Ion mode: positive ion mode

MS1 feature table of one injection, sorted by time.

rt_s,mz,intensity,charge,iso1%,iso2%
1062,480.445,3.5e1,-,-,-
1062,1142.726,3.2e1,-,-,-
1062,609.493,3.1e1,-,-,-
1062,975.798,2.2e1,-,-,-
1063,713.662,2.3e1,-,-,-
1063,700.663,6.5e1,-,-,-
1063,625.643,4.6e1,-,-,-
1063,545.483,3.6e1,-,-,-
1063,1149.816,2.5e1,-,-,-
1064,631.581,7.6e1,-,-,-
1064,591.565,7.3e1,-,-,-
1064,520.487,5.8e1,-,-,-
1064,682.630,5.8e1,-,-,-
1064,572.509,5.5e1,-,-,-
1064,494.463,5.0e1,-,-,-
1064,535.492,4.4e1,-,-,-
1064,242.927,3.3e1,-,-,-
1064,504.455,3.1e1,-,-,-
1064,741.698,2.2e1,-,-,-
1064,768.734,2.2e1,-,-,-
1064,452.423,1.7e1,-,-,-
1064,589.545,7.7e1,-,-,-
1064,706.701,7.5e1,-,-,-
1064,534.493,6.9e1,-,-,-
1064,704.694,6.6e1,-,-,-
1064,599.523,4.6e1,-,-,-
1064,533.479,4.5e1,-,-,-
1064,464.421,2.4e1,-,-,-
1064,479.432,1.8e1,-,-,-
1065,629.570,6.7e1,-,-,-
1065,643.583,6.5e1,-,-,-
1065,670.611,6.4e1,-,-,-
1065,611.634,6.2e1,-,-,-
1065,575.532,6.2e1,-,-,-
1065,587.515,6.1e1,-,-,-
1065,598.610,4.9e1,-,-,-
1065,558.492,3.9e1,-,-,-
1065,715.674,3.9e1,-,-,-
1065,786.819,2.6e1,-,-,-
1065,617.557,6.9e1,-,-,-
1065,657.600,5.8e1,-,-,-
1065,655.596,5.4e1,-,-,-
1065,547.493,5.0e1,-,-,-
1065,482.461,4.1e1,-,-,-
1065,506.463,4.0e1,-,-,-
1065,726.678,3.6e1,-,-,-
1065,518.462,3.6e1,-,-,-
1065,749.676,2.7e1,-,-,-
1065,527.533,2.7e1,-,-,-
1065,611.495,2.5e1,-,-,-
1066,702.682,6.5e1,-,-,-
1066,693.706,4.1e1,-,-,-
1066,511.504,3.9e1,-,-,-
1066,742.712,3.2e1,-,-,-
1066,495.460,2.6e1,-,-,-
1066,543.457,2.5e1,-,-,-
1067,652.673,7.7e1,-,-,-
1067,661.635,7.4e1,-,-,-
1067,642.585,6.6e1,-,-,-
1067,559.495,4.5e1,-,-,-
1067,468.462,2.4e1,-,-,-
1067,470.470,2.1e1,-,-,-
1067,313.233,2.1e1,-,-,-
1067,614.551,7.5e1,-,-,-
1067,714.669,4.9e1,-,-,-
1067,683.612,4.4e1,-,-,-
1067,685.635,4.1e1,-,-,-
1067,509.480,3.2e1,-,-,-
1068,688.662,7.5e1,-,-,-
1068,628.571,7.5e1,-,-,-
1068,575.527,7.0e1,-,-,-
1068,572.521,5.7e1,-,-,-
1069,462.817,6.6e1,-,-,-
1069,107.962,6.1e1,-,-,-
1069,103.506,6.0e1,-,-,-
1070,363.796,3.5e1,-,-,-
1070,108.963,3.5e1,-,-,-
1070,408.786,5.7e1,-,-,-
1071,169.978,7.5e1,-,-,-
1071,287.882,5.0e1,-,-,-
1071,377.780,1.7e1,-,-,-
1071,365.788,1.5e1,-,-,-
1072,328.887,4.8e1,-,-,-
1072,125.962,2.7e1,-,-,-
1072,404.794,2.3e1,-,-,-
1072,126.970,4.7e1,-,-,-
1072,256.900,3.9e1,-,-,-
1072,292.856,1.2e1,-,-,-
1073,239.885,6.1e1,-,-,-
1073,313.820,3.1e1,-,-,-
1073,174.957,5.2e1,-,-,-
1073,272.880,3.5e1,-,-,-
1073,253.912,2.9e1,-,-,-
1073,592.638,1.7e1,-,-,-
1074,295.862,3.6e1,-,-,-
1074,370.837,3.1e1,-,-,-
1074,277.863,3.1e1,-,-,-
1074,153.002,2.1e1,-,-,-
1074,393.779,1.7e1,-,-,-
1075,425.776,3.3e1,-,-,-
1075,129.958,2.2e1,-,-,-
1076,147.967,7.5e1,-,-,-
1076,142.963,7.4e1,-,-,-
1076,363.791,5.1e1,-,-,-
1076,117.935,3.1e1,-,-,-
1076,155.986,2.9e1,-,-,-
1076,109.019,2.2e1,-,-,-
1076,127.458,1.7e1,-,-,-
1076,110.520,5.4e1,-,-,-
1077,171.994,7.0e1,-,-,-
1077,263.867,2.8e1,-,-,-
1077,136.464,1.8e1,-,-,-
1077,148.470,1.2e1,-,-,-
1077,415.759,2.2e1,-,-,-
1077,652.640,1.8e1,-,-,-
1077,121.960,1.1e1,-,-,-
1077,559.696,1.1e1,-,-,-
1078,185.963,5.8e1,-,-,-
1078,146.978,3.9e1,-,-,-
1078,133.973,3.3e1,-,-,-
1078,191.928,1.6e1,-,-,-
1078,134.472,1.5e1,-,-,-
1078,284.363,1.5e1,-,-,-
1078,184.972,3.9e1,-,-,-
1078,125.468,2.6e1,-,-,-
1078,136.459,1.9e1,-,-,-
1078,230.889,1.8e1,-,-,-
1078,572.674,1.7e1,-,-,-
1078,199.987,1.7e1,-,-,-
1079,210.922,6.8e1,-,-,-
1079,338.846,6.3e1,-,-,-
1079,184.982,3.3e1,-,-,-
1079,137.991,2.7e1,-,-,-
1079,345.843,2.2e1,-,-,-
1079,185.918,1.6e1,-,-,-
1079,310.847,6.4e1,-,-,-
1079,486.759,3.0e1,-,-,-
1079,388.820,2.2e1,-,-,-
1079,607.641,2.1e1,-,-,-
1079,195.923,2.0e1,-,-,-
1079,387.823,2.0e1,-,-,-
1079,109.022,2.0e1,-,-,-
1079,583.708,1.6e1,-,-,-
1079,222.911,1.3e1,-,-,-
1080,484.798,2.2e1,-,-,-
1080,173.955,1.6e1,-,-,-
1080,485.757,1.1e1,-,-,-
1080,246.865,6.7e1,-,-,-
1080,385.829,6.3e1,-,-,-
1080,146.982,3.4e1,-,-,-
1080,383.830,2.5e1,-,-,-
1081,165.447,6.4e1,-,-,-
1081,131.972,2.5e1,-,-,-
1081,579.649,2.0e1,-,-,-
1081,241.389,1.5e1,-,-,-
1081,249.390,2.6e1,-,-,-
1081,185.920,2.2e1,-,-,-
1081,462.744,1.4e1,-,-,-
1082,142.965,7.5e1,-,-,-
1082,386.831,6.0e1,-,-,-
1082,490.737,1.9e1,-,-,-
1082,174.459,1.7e1,-,-,-
1082,203.403,1.4e1,-,-,-
1082,153.948,3.3e1,-,-,-
1082,125.470,2.7e1,-,-,-
1082,578.662,2.6e1,-,-,-
1082,146.973,2.1e1,-,-,-
1082,134.476,1.7e1,-,-,-
1083,114.966,7.6e1,-,-,-
1083,410.774,3.7e1,-,-,-
1083,562.660,2.1e1,-,-,-
1083,209.912,1.4e1,-,-,-
1083,305.876,5.6e1,-,-,-
1084,144.936,2.4e1,-,-,-
1084,413.760,1.7e1,-,-,-
1084,129.952,1.3e1,-,-,-
1084,439.776,1.3e1,-,-,-
1084,244.869,1.3e1,-,-,-
1084,100.508,2.8e1,-,-,-
1084,186.417,1.2e1,-,-,-
1085,185.916,2.0e1,-,-,-
1085,151.946,2.0e1,-,-,-
1085,160.964,1.4e1,-,-,-
1085,166.446,1.2e1,-,-,-
1085,293.845,7.1e1,-,-,-
1085,143.963,3.8e1,-,-,-
1085,165.950,1.5e1,-,-,-
1085,103.957,1.2e1,-,-,-
1086,305.867,3.9e1,-,-,-
1086,171.990,3.2e1,-,-,-
1086,140.994,1.7e1,-,-,-
1087,412.765,2.4e1,-,-,-
1087,144.939,2.2e1,-,-,-
1088,287.889,7.0e1,-,-,-
1088,398.757,1.7e1,-,-,-
1088,176.976,1.3e1,-,-,-
1088,140.957,2.4e1,-,-,-
1089,186.958,6.5e1,-,-,-
1089,263.863,3.0e1,-,-,-
1089,131.932,1.7e1,-,-,-
